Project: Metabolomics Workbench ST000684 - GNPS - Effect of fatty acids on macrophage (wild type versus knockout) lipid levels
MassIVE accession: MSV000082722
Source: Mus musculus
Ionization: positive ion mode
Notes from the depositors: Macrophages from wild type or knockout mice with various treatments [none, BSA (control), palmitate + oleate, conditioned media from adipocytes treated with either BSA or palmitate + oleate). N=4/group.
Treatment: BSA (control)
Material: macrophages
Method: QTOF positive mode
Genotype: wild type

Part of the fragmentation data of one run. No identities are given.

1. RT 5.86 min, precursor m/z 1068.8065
strong (>30%): 1068.795 725.553 703.572 706.542 869.369 728.511
medium (5-30%): 726.568 184.074 791.327 666.493 729.535 870.341 751.333 707.536 704.588 869.400 542.488 201.158 751.299 707.552 704.559
weak (<5%): 730.527

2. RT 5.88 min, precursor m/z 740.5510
strong (>30%): 740.553
medium (5-30%): 551.503 184.073 599.495
weak (<5%): 598.490 723.515 597.483

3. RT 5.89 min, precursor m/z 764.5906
strong (>30%): 706.538 623.504 579.525
medium (5-30%): 184.073 578.523 577.516

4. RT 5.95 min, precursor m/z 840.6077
strong (>30%): 840.612
medium (5-30%): 782.569 655.556 184.074 653.542
weak (<5%): 651.536 654.556 755.545 823.541

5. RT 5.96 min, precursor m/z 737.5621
strong (>30%): 737.572
medium (5-30%): 552.503 184.072
weak (<5%): 185.076 186.079 597.492 187.079 551.492 188.083

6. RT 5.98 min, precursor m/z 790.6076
strong (>30%): 732.553
medium (5-30%): 790.601 184.073 605.541 369.352

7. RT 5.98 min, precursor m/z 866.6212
strong (>30%): 808.575 866.625
medium (5-30%): 184.073 807.569

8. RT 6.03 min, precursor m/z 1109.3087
strong (>30%): 754.534 732.554
medium (5-30%): 1109.321 755.539 733.551 184.074 695.463

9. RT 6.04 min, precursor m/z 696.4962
strong (>30%): 696.491
medium (5-30%): 361.275 336.230 555.474
weak (<5%): 484.281 307.228 678.481 390.277 679.433 203.180 251.235 581.533

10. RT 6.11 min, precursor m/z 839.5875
strong (>30%): 654.553
medium (5-30%): 653.550

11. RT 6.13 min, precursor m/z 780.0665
strong (>30%): 721.475 759.573 597.481 758.572 760.576 184.073
medium (5-30%): 575.504 591.534 722.564 146.982 639.538
weak (<5%): 185.076

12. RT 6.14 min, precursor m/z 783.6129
strong (>30%): 184.072 185.075
medium (5-30%): 781.072 124.999
weak (<5%): 184.960 86.098 497.341

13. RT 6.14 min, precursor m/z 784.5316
strong (>30%): 184.072 185.076
medium (5-30%): 186.077 782.066 124.999

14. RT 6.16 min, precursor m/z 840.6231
strong (>30%): 655.557 782.569
medium (5-30%): 654.554 653.547 184.072

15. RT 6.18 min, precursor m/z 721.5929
strong (>30%): 184.073 185.076
medium (5-30%): 719.252 125.000

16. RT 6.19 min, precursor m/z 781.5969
strong (>30%): 184.073
medium (5-30%): 592.537 722.480 598.487
weak (<5%): 758.566

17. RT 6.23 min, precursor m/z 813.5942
strong (>30%): 628.538
medium (5-30%): 627.534 629.550 341.305 342.308

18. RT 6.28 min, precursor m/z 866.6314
strong (>30%): 808.585 866.628
medium (5-30%): 184.074 681.570

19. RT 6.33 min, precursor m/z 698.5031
strong (>30%): 698.512
medium (5-30%): 335.257 364.261 557.493
weak (<5%): 363.284 337.275 311.257 680.515 336.231 681.484 458.259 390.272 313.273 362.247 163.146 309.243 266.285

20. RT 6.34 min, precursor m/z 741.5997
strong (>30%): 600.506
medium (5-30%): 599.505 313.275 314.278
weak (<5%): 601.517

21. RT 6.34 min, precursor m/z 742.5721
strong (>30%): 601.511
medium (5-30%): 600.509 599.504 314.278
weak (<5%): 313.274 184.073

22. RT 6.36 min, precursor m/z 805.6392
strong (>30%): 805.641
medium (5-30%): 747.571 184.072
weak (<5%): 718.574 746.568 747.497

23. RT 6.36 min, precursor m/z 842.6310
strong (>30%): 842.626 784.585
medium (5-30%): 184.073
weak (<5%): 657.571

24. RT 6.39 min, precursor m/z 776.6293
strong (>30%): 591.534 718.573
medium (5-30%): 184.073 635.548
weak (<5%): 607.509

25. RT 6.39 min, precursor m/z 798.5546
strong (>30%): 613.552 184.073
medium (5-30%): 185.076 385.276 186.078 414.280 657.535

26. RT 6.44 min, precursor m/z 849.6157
strong (>30%): 734.567 849.615 625.517
medium (5-30%): 184.073 748.520

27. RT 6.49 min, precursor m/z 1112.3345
strong (>30%): 756.551 734.568
medium (5-30%): 757.558 735.570 1112.333 184.072 697.488

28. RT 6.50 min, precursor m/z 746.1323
strong (>30%): 184.073
medium (5-30%): 185.076 735.575 734.569 186.077

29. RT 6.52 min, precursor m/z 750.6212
strong (>30%): 386.278 387.282 609.518 385.275 365.266 364.262
medium (5-30%): 366.268 732.522 608.508 510.289 509.286
weak (<5%): 280.271 607.510

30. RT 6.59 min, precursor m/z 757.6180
strong (>30%): 757.619
medium (5-30%): 184.073 616.529
weak (<5%): 615.527 614.525

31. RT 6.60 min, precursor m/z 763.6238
strong (>30%): 184.073 185.076 186.078
medium (5-30%): 761.156 187.081

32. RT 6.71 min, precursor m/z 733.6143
strong (>30%): 184.073
medium (5-30%): 185.076

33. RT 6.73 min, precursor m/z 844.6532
strong (>30%): 786.601 844.649
medium (5-30%): 184.073

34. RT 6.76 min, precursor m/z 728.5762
strong (>30%): 710.593 728.576 548.541 264.269
medium (5-30%): 587.532 530.527 566.551
weak (<5%): 338.277

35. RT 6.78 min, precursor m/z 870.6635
strong (>30%): 870.659 812.612
medium (5-30%): 184.073 787.606
weak (<5%): 811.606

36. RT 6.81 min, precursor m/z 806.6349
strong (>30%): 748.585 665.552 651.534 184.073
medium (5-30%): 621.569

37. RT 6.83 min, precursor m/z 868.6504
strong (>30%): 810.603 868.644
medium (5-30%): 683.593 184.073

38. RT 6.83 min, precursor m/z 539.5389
strong (>30%): 521.512 265.272 264.268
medium (5-30%): 503.500 283.282 282.279 252.268 253.270
weak (<5%): 491.503

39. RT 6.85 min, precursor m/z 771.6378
strong (>30%): 630.544
medium (5-30%): 628.538 184.073 629.541
weak (<5%): 342.308 343.312

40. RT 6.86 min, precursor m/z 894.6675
strong (>30%): 894.657 836.612
medium (5-30%): 184.072

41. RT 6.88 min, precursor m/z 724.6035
strong (>30%): 361.275 724.603 364.262 583.508
medium (5-30%): 184.073 484.281 186.079 185.077 706.521
weak (<5%): 203.180 279.269 266.285

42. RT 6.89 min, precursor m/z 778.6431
strong (>30%): 720.590 637.555
medium (5-30%): 414.308 415.310 184.072 413.307 365.265 364.261
weak (<5%): 366.269

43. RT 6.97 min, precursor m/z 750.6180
strong (>30%): 387.289 609.519 359.258 361.273 364.262 184.074 390.277
medium (5-30%): 392.293 186.078 185.078 732.534 510.303 187.080
weak (<5%): 484.285 482.271

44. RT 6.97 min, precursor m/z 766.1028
strong (>30%): 625.538 388.292 387.291 389.296
medium (5-30%): 379.280 378.278 723.497 624.543 362.279 380.283 184.075 581.544 405.298 603.534 361.272 363.279 404.292
weak (<5%): 406.294

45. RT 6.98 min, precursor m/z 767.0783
strong (>30%): 626.536
medium (5-30%): 389.298 388.295 627.536 625.536 724.494 387.293 390.301 379.284 363.285 604.547 184.074 362.275 624.527 723.505 378.273
weak (<5%): 380.275 164.007 406.297

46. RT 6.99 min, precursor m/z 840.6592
strong (>30%): 655.567 184.074
medium (5-30%): 185.077 186.079 656.573
weak (<5%): 837.956

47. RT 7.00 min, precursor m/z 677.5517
strong (>30%): 314.277 313.273 536.510 364.260 365.264
medium (5-30%): 285.242 659.519 437.283 286.246
weak (<5%): 393.296 436.283 280.270 535.508

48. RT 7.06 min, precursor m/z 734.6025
strong (>30%): 184.074 593.543
medium (5-30%): 592.536 591.536

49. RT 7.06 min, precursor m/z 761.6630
strong (>30%): 184.074
medium (5-30%): 185.077
weak (<5%): 186.078

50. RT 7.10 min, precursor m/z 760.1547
strong (>30%): 184.073
medium (5-30%): 185.076 619.555

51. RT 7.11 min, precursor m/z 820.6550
strong (>30%): 679.565
medium (5-30%): 762.601 680.566
weak (<5%): 184.073 341.305

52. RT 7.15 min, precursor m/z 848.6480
strong (>30%): 848.660 790.624
medium (5-30%): 184.074 789.620

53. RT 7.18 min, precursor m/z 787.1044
strong (>30%): 184.073
medium (5-30%): 185.077 186.077

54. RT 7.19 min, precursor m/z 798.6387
strong (>30%): 798.633
medium (5-30%): 184.073 657.569
weak (<5%): 656.566 655.568

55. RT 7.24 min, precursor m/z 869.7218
strong (>30%): 811.668
medium (5-30%): 869.718 184.073 684.600

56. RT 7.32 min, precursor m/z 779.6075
strong (>30%): 388.293 387.290 638.559 392.293 393.296
medium (5-30%): 761.568 511.301 639.569 510.297 362.279
weak (<5%): 361.276

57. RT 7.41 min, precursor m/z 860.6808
strong (>30%): 860.673
medium (5-30%): 802.632 184.073

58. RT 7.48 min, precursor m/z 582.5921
strong (>30%): 582.589
medium (5-30%): 59.063 565.522 547.534
weak (<5%): 547.484 524.537 565.556 303.150 515.459 565.546 304.156 302.148 467.405 417.432 313.272 533.477 301.142 407.413 301.154 547.434 533.499 515.480

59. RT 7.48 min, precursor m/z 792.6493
strong (>30%): 792.639
medium (5-30%): 651.544 607.557 387.287 184.072 734.564
weak (<5%): 406.308 415.321 606.552 361.272 705.559 378.277 432.322 605.548 612.613 265.273 264.268 510.299 401.310 774.568 392.287 790.151

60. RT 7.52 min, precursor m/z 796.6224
strong (>30%): 796.613
medium (5-30%): 655.563 737.544
weak (<5%): 591.568 613.562

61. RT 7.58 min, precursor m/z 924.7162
strong (>30%): 866.670 924.715
medium (5-30%): 813.692 867.674 184.070

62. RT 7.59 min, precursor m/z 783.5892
strong (>30%): 783.598 642.586
medium (5-30%): 391.311 390.311 392.312
weak (<5%): 394.305 393.302 641.575 389.304 640.586 184.074

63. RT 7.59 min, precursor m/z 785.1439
strong (>30%): 184.075 644.598 642.610 643.565
medium (5-30%): 643.596 600.508 725.577 708.535 644.565 605.653 600.479
